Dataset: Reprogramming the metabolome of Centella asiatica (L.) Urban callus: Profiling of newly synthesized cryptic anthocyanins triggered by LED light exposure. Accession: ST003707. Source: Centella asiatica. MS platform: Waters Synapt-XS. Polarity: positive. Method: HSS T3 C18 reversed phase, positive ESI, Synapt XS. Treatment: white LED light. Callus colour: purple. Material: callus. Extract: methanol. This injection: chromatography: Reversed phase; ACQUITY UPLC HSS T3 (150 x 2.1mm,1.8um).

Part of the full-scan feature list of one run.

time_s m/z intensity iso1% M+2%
832 229.156 3.2e2 - -
833 337.264 3.2e2 - -
834 199.196 3.4e2 - -
834 280.284 2.4e2 - -
834 170.110 2.3e2 - -
835 319.250 3.1e2 - -
835 224.146 4.4e2 - -
835 354.320 4.3e2 - -
835 206.154 2.3e2 - -
835 194.133 2.7e2 - -
836 333.231 2.6e2 - -
836 229.157 2.6e2 - -
837 295.247 2.7e2 - -
838 174.140 2.3e2 - -
838 362.317 4.4e2 - -
838 248.187 4.1e2 - -
838 229.162 3.4e2 - -
838 351.242 2.7e2 - -
838 368.277 2.4e2 37 -
839 354.314 5.0e2 - -
840 359.269 4.5e2 - -
840 300.311 6.6e2 - -
840 282.300 4.6e2 - -
840 280.118 3.8e2 - -
840 170.106 2.2e2 - -
841 224.145 4.2e2 - -
841 230.159 2.3e2 - -
841 337.256 3.6e2 - -
842 298.292 3.7e2 - -
842 335.243 2.1e2 - -
843 319.249 3.2e2 - -
844 319.246 3.0e2 - -
844 158.109 2.2e2 - -
845 174.142 3.2e2 - -
845 351.245 2.4e2 - -
845 158.166 4.2e2 - -
845 297.265 3.5e2 - -
845 335.246 2.5e2 - -
846 199.194 3.2e2 - -
846 370.297 2.9e2 - -
